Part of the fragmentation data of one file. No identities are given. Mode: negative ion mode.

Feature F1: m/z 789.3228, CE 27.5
96.9589=1000
79.9560=33

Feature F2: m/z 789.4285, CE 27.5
789.4282=1000
225.1129=308
207.1022=250
243.1235=189
181.1228=169
99.0077=161
327.2177=116
199.1336=109
163.1121=103
59.0125=92
211.1336=92
125.0962=89
96.9590=85
479.2125=71
229.1438=67
71.0125=60
171.1018=60
97.0646=49
101.0234=47
97.0283=42
71.0489=36
85.0281=29
253.0924=29
57.0332=28
123.0802=22
197.1179=22
89.0232=21
113.0231=21

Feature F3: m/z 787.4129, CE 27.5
169.1227=1000
309.2071=779
171.1020=385
291.1981=276
253.0922=262
59.0125=250
71.0125=191
209.1181=183
197.1175=180
183.1385=156
235.0822=149
96.9590=135
211.1337=123
61.9870=119
405.2144=114
101.0235=106
727.3585=91
227.1285=86
741.4102=83
97.0285=76
87.0076=74
527.2840=74
85.0281=69
185.1186=54
545.2945=53
760.4308=53
89.0234=52
73.0283=50

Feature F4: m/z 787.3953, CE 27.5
80.9639=1000
787.3947=967
94.9797=218
61.9870=214
225.0070=198
79.9561=175
164.9856=145
78.9847=88
71.0126=84
152.9855=76
134.9749=69
148.9905=66
183.1382=58
106.9796=46
724.4294=46
277.2162=45
101.0229=42
87.0076=39
206.9962=37
85.0281=34
125.0234=34

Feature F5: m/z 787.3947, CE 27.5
80.9639=1000
787.3945=969
94.9796=227
225.0069=217
164.9855=173
79.9561=155
152.9854=91
71.0125=90
78.9847=75
148.9904=73
134.9749=64
87.0076=50
106.9797=50
122.9745=47
125.0235=47
206.9963=37
101.0232=34
183.1384=34

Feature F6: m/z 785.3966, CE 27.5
785.3970=1000
405.2646=518
59.0126=394
71.0126=309
89.0232=257
387.2542=243
101.0233=191
397.1346=131
113.0233=113
179.0554=113
369.2440=103
87.0075=91
85.0282=76
359.2601=70
343.2650=68
325.2523=65
125.0233=60
73.0283=51
97.0284=46
119.0341=45
161.0446=44
221.0662=41
406.2665=40
235.0820=37
83.0126=36
69.0333=31
72.9917=29
315.2690=29

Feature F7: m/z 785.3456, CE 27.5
148.0520=1000
163.0756=978
741.3552=962
59.0125=881
71.0125=445
113.0233=286
209.0815=252
85.0282=239
101.0233=236
449.2771=204
75.0075=182
73.0282=177
287.2228=177
742.3595=152
179.0346=131
194.0585=128
87.0078=115
89.0233=114
72.9919=96
96.9591=96
99.0078=91
161.0233=89
581.2038=88
83.0127=85
431.2644=77
161.0448=65
164.0789=60
249.0614=60

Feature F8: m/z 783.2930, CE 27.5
211.1334=1000
397.1353=876
174.0160=495
59.0125=464
71.0126=409
175.0244=356
142.9977=348
415.1465=329
89.0232=295
609.2783=252
101.0232=244
115.0024=203
87.0076=191
85.0283=154
113.0233=137
72.9919=134
112.9871=120
99.0078=105
173.0084=98
331.0673=92
705.2606=83
125.0238=81
665.2564=81
124.9874=79
235.0818=79
183.1388=78
119.0339=68
255.0303=66

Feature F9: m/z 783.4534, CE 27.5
211.1334=1000
293.2124=634
253.0934=182
277.2175=149
209.1178=136
59.0124=95
447.2237=79
294.2156=63
212.1372=61
71.0124=60
80.9640=56
183.1377=55
223.1333=43
78.9579=42
235.0830=41
275.2008=41
195.1389=37
101.0233=36

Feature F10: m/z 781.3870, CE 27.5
59.0126=1000
591.3754=694
609.3846=301
71.0125=287
651.3973=224
85.0283=182
573.3656=165
113.0232=150
101.0234=143
125.0234=133
592.3823=85
73.0284=84
96.9587=74
83.0127=63
447.3334=63
97.0285=61
143.0342=60
116.9276=56
99.0077=53
88.9871=51
633.3877=50
89.0234=48
72.9918=44
124.0155=38
429.3212=37
537.3418=35

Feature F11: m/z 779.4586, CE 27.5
779.4586=1000
71.0126=290
59.0125=247
75.0075=142
99.0076=131
101.0232=131
89.0232=117
85.0283=114
113.0234=85
95.0127=48
439.3582=42
72.9918=31
83.0125=28
87.0076=26
68.9970=24
119.0340=24
57.0332=20
73.0282=18
157.0135=17
161.0446=15
509.4008=15
58.0046=11
55.0176=9
97.0281=9
139.0030=9

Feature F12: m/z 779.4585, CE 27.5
223.1335=1000
277.2173=603
59.0125=191
459.2229=153
205.1225=110
195.1383=76
253.0927=71
69.8891=63
278.2208=42
224.1371=41
179.1432=37

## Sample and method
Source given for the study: Sesbania cannabina
Mass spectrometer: Q Exactive
Title: Reference metabolome of Sesbania cannabina, several tissues, redundant spectra removed
